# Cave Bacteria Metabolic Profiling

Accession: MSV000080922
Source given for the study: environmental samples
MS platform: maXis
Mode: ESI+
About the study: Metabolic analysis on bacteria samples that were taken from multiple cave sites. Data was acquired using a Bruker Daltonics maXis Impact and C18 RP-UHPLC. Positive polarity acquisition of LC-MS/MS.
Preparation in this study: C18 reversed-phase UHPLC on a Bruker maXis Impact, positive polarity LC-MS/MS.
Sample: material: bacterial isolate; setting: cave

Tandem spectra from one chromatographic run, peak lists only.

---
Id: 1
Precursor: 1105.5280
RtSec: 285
mz: [1105.5315, 344.1812, 229.1521, 227.1014, 926.4962, 583.3240, 230.1099, 245.1165, 326.2061, 927.4928, 1032.6112, 101.0721, 211.1426, 391.2367, 1084.5549, 638.3488, 584.3260, 928.4981]
y: [999, 536, 252, 251, 244, 238, 228, 153, 140, 140, 136, 129, 125, 125, 122, 118, 116, 110]

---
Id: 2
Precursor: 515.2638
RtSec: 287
mz: [374.1866, 402.1793, 229.1553, 183.1491, 110.0708, 244.1645, 217.1344, 211.1224, 375.1866, 169.0718, 120.0823, 245.1109, 403.1834, 286.1760, 84.0819, 129.1005, 147.1125, 116.0682]
y: [999, 988, 960, 714, 667, 564, 526, 420, 396, 373, 366, 354, 349, 347, 345, 328, 302, 281]

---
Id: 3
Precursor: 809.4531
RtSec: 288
mz: [244.1282, 791.4410, 548.3222, 324.2060, 792.4469, 147.0759, 352.2014, 245.1288, 440.2480, 211.1227, 662.3802, 293.1862, 520.3243, 549.3230, 342.2159, 229.1551, 325.2094, 521.3317]
y: [999, 483, 289, 243, 221, 141, 123, 119, 110, 102, 98, 92, 91, 89, 82, 69, 66, 61]

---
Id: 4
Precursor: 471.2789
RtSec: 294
mz: [269.1855, 312.1907, 326.2070, 223.1808, 110.0965, 358.1942, 213.1223, 155.1171, 313.1931, 224.1842, 270.1869, 120.0787, 195.1134, 110.0711, 153.1038, 158.0828, 167.1145, 266.1854]
y: [999, 716, 403, 393, 209, 200, 173, 150, 148, 123, 113, 105, 99, 95, 92, 89, 78, 70]

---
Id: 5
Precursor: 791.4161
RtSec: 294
mz: [229.1544, 353.1352, 325.1403, 211.1424, 439.2870, 450.1896, 183.1485, 563.2680, 326.1454, 230.1568, 326.2054, 354.1360, 791.4091, 245.1106, 451.1888, 440.3000, 360.1865, 263.1376]
y: [999, 712, 493, 223, 201, 199, 192, 132, 131, 107, 106, 101, 86, 74, 73, 70, 68, 65]

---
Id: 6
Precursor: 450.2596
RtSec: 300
mz: [175.0155, 309.2397, 133.0649, 331.1301, 165.0294, 188.1417, 275.0676, 377.0887, 313.1140, 147.0221, 395.1025, 120.0796, 321.0255, 339.0414, 193.0312, 98.9858, 231.0798, 183.1462]
y: [999, 920, 877, 843, 799, 679, 623, 523, 508, 467, 358, 344, 310, 276, 274, 272, 269, 254]

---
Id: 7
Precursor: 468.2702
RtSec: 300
mz: [309.2412, 310.2465, 278.2467, 235.2054, 173.0241, 109.1000, 280.1418, 217.1920, 119.0824, 198.0543, 98.9827, 121.1011, 155.0091, 324.1302, 95.0869, 129.1066, 216.0619, 291.2299]
y: [999, 232, 132, 99, 97, 93, 82, 80, 76, 73, 69, 67, 62, 58, 57, 56, 55, 55]

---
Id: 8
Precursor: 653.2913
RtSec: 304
mz: [324.0967, 296.1002, 217.1189, 325.1003, 297.1040, 437.1786, 120.0816, 218.1217, 229.1540, 438.1806, 266.1270, 211.1413, 352.1479, 230.1126, 298.1071, 177.0847, 129.1038, 212.0772]
y: [999, 513, 510, 219, 197, 191, 80, 70, 70, 66, 56, 54, 53, 50, 48, 47, 45, 44]

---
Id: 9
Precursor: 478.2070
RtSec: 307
mz: [105.0342, 335.1483, 231.1260, 110.0704, 478.2101, 116.0686, 121.1017, 259.1189, 268.0751, 269.0791, 138.0560, 272.1651, 238.0984, 267.1255, 229.1535, 135.1197, 93.0473, 82.0623]
y: [999, 849, 448, 370, 334, 291, 213, 212, 206, 187, 184, 159, 150, 145, 142, 140, 137, 136]

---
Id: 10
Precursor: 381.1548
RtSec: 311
mz: [105.0334, 231.1245, 381.1532, 146.0347, 106.0354, 163.0635, 116.0723, 214.0940, 267.0802, 108.0547, 110.0723, 280.1453, 214.0659, 202.1148, 212.0818, 185.0706, 186.1039, 77.0390]
y: [999, 287, 257, 132, 125, 74, 70, 69, 62, 55, 51, 50, 49, 48, 44, 44, 43, 42]

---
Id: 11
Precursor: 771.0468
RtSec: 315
mz: [104.0529, 207.0803, 228.1353, 214.1176, 136.0755, 159.0743, 392.1529, 157.0963, 171.1150, 526.2928, 143.1205, 427.2339, 413.2094, 299.2060, 314.1841, 508.2839, 463.1793, 200.1423]
y: [999, 682, 559, 511, 467, 388, 346, 342, 325, 279, 275, 269, 254, 249, 237, 227, 224, 220]

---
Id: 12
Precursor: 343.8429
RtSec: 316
mz: [110.0713, 240.2322, 335.1469, 222.0645, 240.0735, 240.1245, 268.0704, 248.1494, 144.0419, 341.1792, 83.0633, 336.1524, 130.0859, 342.1809, 266.1555, 249.1344, 129.1014, 121.0819]
y: [999, 569, 498, 306, 276, 245, 236, 210, 188, 186, 179, 179, 176, 148, 144, 143, 136, 135]

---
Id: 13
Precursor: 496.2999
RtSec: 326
mz: [337.2713, 238.0992, 338.2736, 306.2792, 266.0904, 216.0613, 235.1745, 319.2627, 149.1639, 98.9840, 163.1466, 196.0568, 86.0960, 239.1001, 157.0940, 161.1289, 119.0905, 353.1530]
y: [999, 478, 381, 281, 279, 273, 241, 232, 172, 158, 152, 139, 137, 136, 133, 132, 129, 125]

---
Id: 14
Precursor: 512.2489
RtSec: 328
mz: [280.1440, 308.1387, 281.1453, 212.0820, 262.1305, 213.0652, 110.0725, 167.0613]
y: [999, 257, 216, 152, 68, 67, 49, 48]

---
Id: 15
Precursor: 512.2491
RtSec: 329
mz: [280.1433, 308.1389, 281.1464, 266.1584, 337.2753, 116.0700, 262.1286, 282.1631, 212.0801, 147.1132, 322.0551, 129.1015, 338.2841, 229.1326, 137.1351, 213.0705, 195.0567, 270.7210]
y: [999, 441, 227, 179, 167, 161, 151, 144, 138, 125, 115, 114, 114, 112, 109, 103, 101, 101]

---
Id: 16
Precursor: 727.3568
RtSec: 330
mz: [374.1606, 183.1499, 211.1433, 402.1524, 326.2052, 375.1630, 403.1596, 229.1536, 184.1482, 212.1469, 307.0830, 120.0815, 499.2048, 116.0700, 289.0689, 327.2068, 376.1660, 226.1456]
y: [999, 441, 441, 376, 226, 176, 143, 140, 105, 96, 93, 92, 92, 90, 67, 53, 53, 47]

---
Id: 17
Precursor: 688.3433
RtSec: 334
mz: [335.1502, 183.1493, 363.1439, 211.1437, 268.0708, 326.2061, 336.1523, 364.1467, 460.1956, 116.0703, 250.0602, 229.1538, 212.1464, 184.1505, 327.2072, 269.0721]
y: [999, 716, 659, 620, 270, 246, 224, 202, 170, 132, 131, 107, 102, 83, 47, 41]

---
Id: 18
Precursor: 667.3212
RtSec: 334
mz: [292.1066, 264.1119, 265.1130, 293.1107, 213.0638, 167.0583, 195.0537, 294.1107, 360.1841]
y: [999, 877, 185, 176, 67, 58, 45, 42, 41]

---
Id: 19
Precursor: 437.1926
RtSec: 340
mz: [437.1927, 136.0809, 109.1010, 110.0894, 130.0594, 124.9867, 102.0522, 84.0459, 144.9625, 255.2087, 228.1257, 97.9890, 123.1181, 391.1687, 304.9832, 320.2206, 244.0542, 278.1308]
y: [999, 131, 109, 86, 83, 82, 78, 77, 76, 76, 75, 74, 73, 73, 72, 72, 70, 69]

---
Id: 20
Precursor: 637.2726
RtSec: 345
mz: [311.2575, 155.0103, 312.2607, 229.0450, 211.0347, 234.9751, 173.0221, 291.0017, 313.2650, 98.9867, 447.2497]
y: [999, 382, 252, 89, 65, 62, 49, 46, 42, 41, 40]

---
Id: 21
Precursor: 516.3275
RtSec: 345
mz: [125.0009, 473.2834, 169.0257, 516.3247, 133.0866, 474.2926, 319.1157, 257.0774, 213.0526, 244.1625, 231.0661, 199.2065, 435.2516, 256.2258, 344.1343, 170.0407, 286.1459, 129.1022]
y: [999, 839, 825, 684, 419, 275, 236, 220, 217, 186, 175, 151, 138, 133, 130, 121, 117, 113]

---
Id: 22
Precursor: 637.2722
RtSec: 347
mz: [311.2570, 312.2595, 155.0099, 229.0465, 234.9766, 173.0231, 98.9843, 409.1755, 309.0146]
y: [999, 271, 191, 91, 69, 67, 65, 54, 48]

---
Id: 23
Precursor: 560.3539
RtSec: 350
mz: [125.0000, 517.3135, 560.3506, 169.0274, 301.1013, 518.3159, 133.0652, 275.0818, 257.0767, 177.1144, 364.1512, 363.1377, 243.2285, 96.0333, 263.1372, 178.1158, 133.0857, 221.1351]
y: [999, 820, 770, 716, 296, 255, 222, 220, 212, 205, 196, 191, 189, 159, 157, 156, 152, 147]

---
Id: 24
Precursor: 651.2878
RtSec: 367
mz: [325.2727, 326.2750, 155.0099, 229.0464, 234.9721, 437.1967, 438.1929, 98.9847, 95.0826, 247.0584, 107.0860, 110.0734, 211.0354, 247.8980, 419.8805, 550.7290, 622.0194, 337.0969]
y: [999, 319, 227, 163, 110, 100, 82, 80, 75, 75, 62, 53, 51, 49, 49, 48, 48, 41]

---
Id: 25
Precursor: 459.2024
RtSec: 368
mz: [266.1293, 267.1305, 213.0662, 248.1166, 167.0617, 185.0719, 195.0553, 294.1229, 342.2200, 268.1377, 107.0888, 414.1693, 84.0805, 121.1041, 391.1353, 140.0555, 209.1119, 106.9860]
y: [999, 264, 186, 133, 119, 119, 114, 91, 86, 72, 60, 54, 53, 52, 51, 50, 49, 48]

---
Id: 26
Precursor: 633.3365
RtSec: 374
mz: [280.1434, 308.1390, 281.1447, 309.1414, 326.2050, 211.1447, 183.1479, 229.1520, 282.1427, 280.2020, 437.1891]
y: [999, 752, 190, 157, 135, 130, 128, 116, 79, 56, 49]

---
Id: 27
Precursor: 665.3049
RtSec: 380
mz: [339.2879, 340.2931, 155.0098, 229.0486, 622.0281, 234.9773, 211.0390, 341.2901, 247.0529, 173.0174, 221.0155, 299.1756, 74.0635, 333.1961, 306.1053, 367.1678, 101.0586, 161.1376]
y: [999, 227, 176, 165, 115, 106, 89, 89, 76, 75, 53, 49, 49, 49, 47, 47, 47, 44]

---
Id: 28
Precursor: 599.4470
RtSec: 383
mz: [311.2169, 312.2206, 333.1972, 309.2199, 343.2166, 281.2243, 226.0856, 87.0980, 287.1992, 288.0689, 125.0444, 120.0823, 257.0345, 189.0866, 381.6931, 436.2267, 472.2350, 320.1919]
y: [999, 221, 119, 96, 90, 83, 73, 71, 67, 64, 62, 60, 60, 59, 59, 59, 59, 58]

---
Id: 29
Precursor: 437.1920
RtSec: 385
mz: [437.1914, 135.0804, 101.0746, 406.1682, 234.1726, 104.0539, 215.1449, 178.1310, 98.9832, 145.8732, 129.1022, 146.0599, 235.1501, 280.1449, 184.0746, 167.1269, 301.1302, 214.0966]
y: [999, 350, 161, 156, 142, 140, 137, 130, 128, 124, 123, 119, 119, 119, 116, 114, 114, 112]

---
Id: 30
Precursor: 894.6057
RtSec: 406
mz: [341.2177, 894.6050, 244.1661, 342.2188, 441.3124, 370.2771, 195.1147, 343.2193, 245.1704, 644.0067]
y: [999, 331, 214, 207, 116, 91, 63, 52, 42, 42]

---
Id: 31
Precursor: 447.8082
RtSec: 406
mz: [341.2165, 244.1632, 104.0526, 245.1713, 342.2204, 147.1098, 167.1212, 211.1461, 133.0666, 182.0817, 341.1063, 401.1631, 101.0687, 305.1484, 305.1880, 305.2229, 343.2125, 424.2950]
y: [999, 674, 329, 287, 259, 257, 246, 200, 168, 161, 155, 150, 148, 141, 141, 139, 139, 139]

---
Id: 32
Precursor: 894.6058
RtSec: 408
mz: [341.2176, 894.6060, 342.2208, 244.1631, 370.2777, 86.0967, 126.0518, 554.3937, 441.3141, 371.2826, 195.1189, 342.2931, 365.7434, 526.3472, 454.2934, 502.7135, 84.0440, 116.0694]
y: [999, 414, 301, 222, 174, 72, 69, 68, 63, 58, 54, 48, 46, 45, 44, 43, 43, 43]

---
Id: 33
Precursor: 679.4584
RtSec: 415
mz: [679.4570, 343.2208, 365.1354, 344.2299, 409.1900, 337.2017, 379.1997, 144.0330, 277.2144, 195.1200, 438.2124, 193.9999, 366.1807, 409.2205, 419.1872, 567.1860, 215.1129, 217.1614]
y: [999, 106, 52, 41, 33, 31, 29, 27, 27, 26, 25, 24, 23, 23, 23, 23, 22, 22]

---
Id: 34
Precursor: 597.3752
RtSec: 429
mz: [319.2236, 595.3782, 320.2258, 301.1397, 302.1427]
y: [999, 560, 213, 200, 43]

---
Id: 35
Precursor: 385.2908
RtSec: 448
mz: [385.2926, 327.2282, 93.0742, 154.0218, 145.0487, 252.7190, 341.1137, 324.3234, 290.8253, 180.9944, 270.0412, 169.0521, 130.0617, 199.1528, 265.0343, 325.3381, 329.2067, 383.3145]
y: [999, 540, 103, 100, 97, 83, 81, 79, 77, 75, 75, 73, 72, 71, 69, 69, 69, 69]

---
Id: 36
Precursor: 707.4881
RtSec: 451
mz: [707.4898, 563.5043, 564.5044, 565.5132, 327.2363, 343.2260, 159.0127, 95.0890, 89.0606, 663.7967, 177.1139, 321.2369, 313.2730, 318.8032, 233.1915, 247.2109, 328.2272, 322.2420]
y: [999, 184, 111, 51, 50, 48, 46, 36, 35, 35, 35, 34, 33, 33, 32, 32, 32, 31]

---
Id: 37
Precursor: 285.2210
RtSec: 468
mz: [285.2213, 95.0853, 131.0843, 105.0689, 145.1008, 201.1295, 161.0934, 269.2284, 183.1152, 185.1360, 135.0804, 174.0969, 159.1164, 173.1333, 203.1410, 133.1040, 147.0810, 177.1253]
y: [999, 138, 128, 115, 107, 107, 98, 98, 94, 94, 87, 87, 83, 79, 79, 77, 76, 73]

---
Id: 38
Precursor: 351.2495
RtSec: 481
mz: [351.2502, 305.2438, 130.9986, 309.2129, 174.9886, 310.2243, 185.0122, 211.0803, 212.0303, 306.2449, 179.0072, 215.1765, 186.9801, 191.0362, 170.9948, 172.9992, 156.9825, 195.0682]
y: [999, 545, 427, 425, 312, 285, 243, 243, 235, 210, 208, 204, 202, 202, 200, 200, 192, 192]

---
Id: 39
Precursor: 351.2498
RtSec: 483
mz: [351.2465, 305.2416, 185.1301, 170.9960, 309.2160, 185.0078, 153.0228, 126.9674, 130.9993, 197.0121, 189.0069, 327.2283, 132.0547, 135.1147, 187.0027, 106.0359, 81.0693, 201.0238]
y: [999, 550, 310, 283, 267, 228, 202, 187, 180, 179, 170, 161, 159, 154, 143, 141, 140, 138]

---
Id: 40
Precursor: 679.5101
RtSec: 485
mz: [351.2494, 352.2523, 305.2433, 353.2600, 677.4780]
y: [999, 202, 104, 49, 43]

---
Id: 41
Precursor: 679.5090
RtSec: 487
mz: [351.2497, 352.2530, 353.2615, 305.2434]
y: [999, 206, 135, 119]

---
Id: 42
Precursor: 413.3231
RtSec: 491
mz: [413.3216, 243.1450, 175.0747, 191.0899, 269.1533, 327.0780, 187.1183, 97.1017, 119.0347, 303.0872, 410.4582, 116.0650, 119.0820, 241.1993, 327.2205, 375.2507, 159.0727, 328.1656]
y: [999, 100, 94, 72, 71, 70, 67, 66, 63, 60, 60, 59, 59, 59, 59, 59, 57, 57]

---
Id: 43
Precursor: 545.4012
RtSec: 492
mz: [545.4015, 293.2073, 351.2467, 190.2391, 349.2726, 494.0005, 93.0741, 243.0458, 543.2765, 497.2803, 161.0972, 117.0672, 319.2394, 364.1445, 393.2312, 339.3023, 233.1214, 282.1819]
y: [999, 84, 76, 67, 63, 61, 58, 57, 55, 54, 53, 49, 48, 48, 48, 48, 45, 45]

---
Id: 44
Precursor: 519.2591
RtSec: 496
mz: [519.2590, 363.1714, 307.1045, 381.0795, 364.1717, 251.0448, 86.0954, 308.1145, 351.2503, 162.1357, 211.0417, 145.1012, 365.1692, 352.2530, 517.6126, 516.3644, 181.1386, 247.1221]
y: [999, 125, 88, 48, 46, 39, 35, 35, 32, 30, 29, 28, 27, 27, 27, 27, 26, 26]

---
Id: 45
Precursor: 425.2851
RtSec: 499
mz: [425.2857, 319.2501, 198.9984, 301.1351, 177.9904, 342.9221, 194.1242, 170.9958, 108.0908, 320.9500, 422.2296, 324.3235, 148.1169, 159.0902, 364.0383, 217.0412, 381.3401, 158.9824]
y: [999, 190, 181, 169, 133, 133, 129, 125, 124, 124, 122, 119, 115, 115, 113, 110, 108, 106]

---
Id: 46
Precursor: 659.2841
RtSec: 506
mz: [659.2821, 327.2323, 327.2837, 348.0573, 344.1781, 284.8223, 351.2469, 97.0781, 462.1920, 267.1220, 268.0878, 391.2075, 295.1458, 337.1744, 342.1603, 132.1211, 361.2634, 400.1989]
y: [999, 310, 180, 172, 168, 157, 145, 142, 140, 138, 138, 136, 134, 134, 132, 130, 128, 128]

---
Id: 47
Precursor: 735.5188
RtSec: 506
mz: [735.5251, 184.0730, 146.0951, 591.5277, 550.4810, 363.2610, 384.2368, 475.2551, 228.0023, 526.2552, 591.5696, 109.1015, 185.0802, 411.3055, 733.4524, 387.2467, 398.1853, 470.2134]
y: [999, 212, 174, 172, 148, 140, 140, 136, 134, 134, 134, 132, 132, 128, 128, 126, 126, 126]

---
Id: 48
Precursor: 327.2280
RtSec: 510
mz: [327.2284, 325.2031, 83.0519, 131.1109, 269.2401, 111.1185, 98.9713, 136.1219, 166.0621, 191.1036, 185.0061, 235.1042, 285.1613, 74.9746, 155.0867, 133.1031, 116.0842, 172.9847]
y: [999, 137, 136, 121, 116, 113, 101, 96, 96, 95, 93, 92, 92, 90, 90, 89, 87, 87]

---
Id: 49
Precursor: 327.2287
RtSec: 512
mz: [327.2281, 171.1154, 166.1621, 149.1395, 110.0963, 134.0980, 151.1489, 230.8885, 165.1234, 210.1449, 97.1056, 81.0695, 137.1304, 93.0090, 117.0952, 119.0933, 139.1465, 111.1123]
y: [999, 128, 110, 102, 93, 91, 90, 87, 85, 84, 82, 80, 80, 79, 79, 78, 77, 76]

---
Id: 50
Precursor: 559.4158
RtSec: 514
mz: [559.4156, 301.2090, 351.2538, 357.0690, 268.9966, 305.2511, 521.3298, 223.0591, 90.9784, 358.0670, 305.1786, 394.2367, 281.0608, 184.8896, 338.1570, 453.1980, 233.0999, 331.1825]
y: [999, 297, 187, 111, 106, 99, 93, 92, 77, 76, 75, 74, 72, 69, 69, 66, 65, 64]

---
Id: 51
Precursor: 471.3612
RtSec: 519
mz: [471.3632, 233.1264, 140.0700, 93.0702, 309.1450, 123.1201, 135.1217, 307.1127, 185.1141, 262.8347, 408.2915, 367.2307, 166.0953, 174.0215, 218.1259, 227.0967, 181.9447, 271.1230]
y: [999, 131, 116, 85, 76, 73, 71, 68, 67, 66, 66, 64, 63, 63, 63, 63, 60, 60]

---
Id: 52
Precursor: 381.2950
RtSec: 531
mz: [114.0959, 321.3165, 135.1227, 214.2537, 150.0998, 91.0562, 186.2246, 170.1519, 93.0711, 111.0388, 205.1950, 346.1537, 111.1176, 263.0410, 95.0849, 107.0948, 207.1174, 338.3386]
y: [999, 920, 859, 833, 754, 675, 622, 614, 605, 596, 596, 570, 561, 543, 535, 535, 535, 535]

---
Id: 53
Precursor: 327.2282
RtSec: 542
mz: [327.2270, 325.2097, 97.0663, 125.0731, 159.1226, 187.1507, 133.1053, 247.0876, 191.1144, 167.0778, 190.8699, 266.1514, 157.1011, 189.1273, 228.8885, 284.2918, 299.1408, 124.0903]
y: [999, 194, 98, 98, 96, 95, 94, 89, 88, 84, 83, 81, 80, 80, 78, 78, 78, 77]

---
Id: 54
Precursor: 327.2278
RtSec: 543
mz: [327.2291, 325.1725, 135.9711, 121.1037, 191.0485, 120.0538, 228.9005, 164.8908, 213.1666, 229.2134, 187.1072, 232.8540, 242.0920, 247.1157, 147.0783, 201.1857, 153.0535, 310.2993]
y: [999, 162, 141, 136, 121, 111, 107, 105, 105, 102, 99, 97, 97, 96, 93, 93, 91, 91]

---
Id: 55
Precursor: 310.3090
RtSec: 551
mz: [310.3085, 205.0668, 137.1069, 202.8797, 233.2000, 113.0566, 109.1010, 171.0320, 122.1033, 130.1204, 166.8775, 198.1915, 142.1212, 160.0844, 122.0593, 150.0535, 262.0844, 121.0294]
y: [999, 133, 117, 107, 103, 102, 99, 99, 96, 96, 96, 91, 90, 90, 88, 87, 87, 86]

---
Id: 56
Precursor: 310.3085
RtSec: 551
mz: [310.3096, 147.0927, 187.1098, 148.1118, 191.1226, 95.0887, 85.0326, 167.9963, 210.0898, 220.8852, 268.2894, 218.8691, 293.2976, 121.0228, 145.0747, 96.9057, 138.1446, 169.0982]
y: [999, 104, 104, 99, 99, 94, 88, 86, 86, 83, 82, 81, 81, 79, 78, 77, 75, 75]

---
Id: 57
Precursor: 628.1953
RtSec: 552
mz: [355.0686, 356.0689, 223.0624, 299.0599, 285.0077, 225.0437, 357.0645, 281.0518, 371.1006, 359.0249, 266.9953, 149.0428, 300.0593, 429.0907, 286.0079, 224.0667, 327.2291, 431.0868]
y: [999, 478, 414, 398, 369, 365, 309, 303, 218, 211, 165, 155, 142, 120, 118, 110, 110, 102]

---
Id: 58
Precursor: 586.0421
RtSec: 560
mz: [558.0119, 586.0439, 475.9882, 105.0679, 413.9774, 455.9877, 559.0098, 245.9388, 283.1972, 136.1124, 373.9456, 476.0799, 216.0608, 350.0324, 140.0433, 177.1635, 189.9618, 100.0856]
y: [999, 228, 222, 204, 204, 157, 146, 144, 128, 126, 126, 122, 120, 120, 118, 117, 117, 115]

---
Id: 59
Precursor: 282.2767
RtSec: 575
mz: [134.0984, 145.1002, 121.1032, 81.0711, 227.1368, 153.0655, 92.0527, 150.0251, 86.8847, 83.0373, 163.1171, 267.2108, 215.1429, 111.0827, 126.0999, 131.0829, 149.0201, 282.2801]
y: [999, 999, 992, 872, 805, 798, 649, 649, 641, 589, 589, 581, 559, 537, 537, 537, 537, 537]

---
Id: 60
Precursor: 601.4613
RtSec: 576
mz: [601.4610, 558.0130, 121.0664, 161.0085, 213.0648, 299.1543, 400.1187, 468.9449, 215.0482, 585.1571, 165.0975, 348.0457, 576.3958, 587.7372, 476.9694, 327.2031, 337.1301, 359.1653]
y: [999, 25, 22, 21, 19, 18, 18, 18, 18, 18, 17, 17, 17, 17, 17, 17, 16, 16]

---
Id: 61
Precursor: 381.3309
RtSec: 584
mz: [381.3288, 112.0485, 253.1546, 214.2466, 111.1183, 137.1268, 337.2507, 137.0999, 182.0759, 379.3233, 79.0507, 142.0782, 107.0824, 284.2956, 318.2487, 322.1506, 111.0911, 163.0226]
y: [999, 110, 110, 107, 105, 105, 100, 97, 93, 90, 86, 86, 85, 85, 85, 85, 83, 83]

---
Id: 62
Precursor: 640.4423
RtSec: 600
mz: [640.4406, 428.1515, 427.2899, 125.0842, 218.1551, 624.5096, 335.0714, 158.9621, 355.0974, 581.3748, 558.0287, 563.1492, 115.0818, 237.0819, 363.2682, 125.0686, 316.1813, 505.3587]
y: [999, 120, 91, 85, 79, 77, 76, 74, 73, 73, 70, 70, 68, 66, 66, 64, 63, 62]

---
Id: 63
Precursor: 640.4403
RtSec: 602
mz: [640.4432, 301.1541, 337.1888, 327.2317, 133.0848, 212.1491, 399.2006, 631.3136, 638.6666, 115.1117, 161.0945, 372.2259, 307.8391, 311.1788, 146.1036, 182.1082, 341.3185, 189.1683]
y: [999, 135, 134, 97, 95, 94, 87, 87, 86, 85, 85, 85, 82, 82, 81, 81, 81, 78]

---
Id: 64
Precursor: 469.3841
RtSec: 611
mz: [469.3837, 467.5317, 466.5354, 341.2047, 456.2963, 233.1251, 423.4347, 279.1511, 303.2217, 165.1691, 169.1034, 51.0128, 326.2271, 414.1724, 467.3554, 112.1222, 298.1240, 202.2330]
y: [999, 69, 65, 56, 52, 51, 51, 51, 51, 49, 49, 48, 48, 48, 47, 46, 45, 43]

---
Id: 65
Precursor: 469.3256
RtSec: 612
mz: [466.5387, 371.1568, 119.0194, 135.1195, 421.3023, 163.1420, 214.1050, 193.1671, 413.2022, 170.0948, 355.0862, 119.1105, 237.1290, 329.1682, 439.2704, 249.1635, 105.0659, 121.0993]
y: [999, 652, 609, 503, 503, 489, 489, 482, 461, 446, 446, 439, 432, 432, 425, 418, 411, 404]

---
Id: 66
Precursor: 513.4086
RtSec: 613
mz: [513.4100, 426.7954, 86.0991, 470.3683, 283.2610, 225.0554, 287.2224, 154.0856, 184.0986, 131.0494, 511.4009, 255.2305, 262.8282, 352.8126, 408.7919, 398.2803, 204.1768, 211.0850]
y: [999, 103, 77, 72, 70, 64, 64, 63, 62, 59, 59, 57, 57, 57, 57, 55, 53, 53]

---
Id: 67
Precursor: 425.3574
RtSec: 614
mz: [425.3562, 422.3118, 158.9922, 95.0887, 301.1898, 109.0454, 381.1723, 309.1995, 275.2757, 175.1429, 343.2124, 93.0701, 161.0945, 331.2547, 167.0650, 338.3358, 212.1491, 423.7415]
y: [999, 121, 105, 97, 90, 83, 82, 75, 73, 69, 69, 67, 67, 67, 66, 66, 65, 64]

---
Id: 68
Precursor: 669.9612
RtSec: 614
mz: [669.9651, 667.3956, 622.0338, 668.4056, 233.1239, 173.1553, 667.5027, 343.2143, 232.2235, 163.1419, 401.1893, 195.0919, 624.0628, 188.0673, 196.9174, 285.8294, 286.0445, 623.0352]
y: [999, 228, 147, 140, 95, 89, 89, 80, 76, 75, 75, 73, 73, 72, 72, 72, 72, 72]

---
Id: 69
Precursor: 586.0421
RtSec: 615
mz: [558.0104, 586.0400, 559.0206, 475.9855, 413.9657, 393.9694, 496.0186, 152.0494, 558.0993, 311.1893, 338.2883, 476.0760, 181.0154, 267.1023, 416.1367, 181.9460, 243.1539, 246.8283]
y: [999, 385, 328, 219, 192, 190, 176, 148, 148, 146, 146, 144, 142, 142, 140, 138, 136, 136]

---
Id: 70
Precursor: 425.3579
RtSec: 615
mz: [425.3569, 423.1856, 364.3755, 151.0706, 97.1035, 324.3236, 252.1216, 185.0438, 152.9970, 137.1442, 139.0010, 198.9926, 295.2926, 343.2236, 101.0705, 251.1977, 159.1176, 221.1187]
y: [999, 150, 114, 107, 106, 106, 99, 94, 89, 87, 80, 80, 80, 80, 78, 78, 76, 76]

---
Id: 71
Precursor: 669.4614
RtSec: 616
mz: [669.4622, 667.4067, 622.0306, 233.1285, 255.0591, 343.2222, 340.9626, 393.0416, 214.1138, 365.1395, 551.5104, 562.3667, 623.5169, 303.1595, 175.1508, 422.1066, 499.1713, 499.2024]
y: [999, 160, 152, 94, 84, 73, 69, 68, 67, 64, 64, 64, 63, 62, 61, 61, 61, 60]

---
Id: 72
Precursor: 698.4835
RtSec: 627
mz: [698.4820, 181.9521, 427.1406, 695.4600, 323.2129, 321.2370, 115.1124, 174.1657, 577.5087, 331.2006, 425.0890, 598.5042, 231.2009, 359.1394, 119.0865, 487.0640, 98.9218, 524.4692]
y: [999, 92, 76, 74, 74, 73, 62, 58, 58, 57, 57, 57, 55, 54, 54, 54, 52, 52]

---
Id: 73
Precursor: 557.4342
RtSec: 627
mz: [557.4379, 215.1213, 87.0238, 306.9994, 138.0652, 233.1029, 181.9474, 514.3039, 191.0101, 511.2476, 251.1725, 182.1351, 181.1359, 190.8974, 236.0560, 315.1996, 213.1231, 327.2242]
y: [999, 158, 134, 129, 122, 120, 115, 111, 109, 107, 106, 104, 102, 102, 102, 102, 100, 100]

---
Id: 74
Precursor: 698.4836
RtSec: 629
mz: [698.4825, 173.1611, 185.1342, 599.4869, 255.0604, 388.2683, 96.0955, 231.2010, 696.3657, 214.1574, 413.3115, 226.1303, 311.2934, 394.9434, 602.5131, 420.3565, 209.0799, 369.1454]
y: [999, 124, 113, 81, 76, 68, 65, 64, 57, 56, 56, 55, 55, 54, 54, 53, 52, 52]
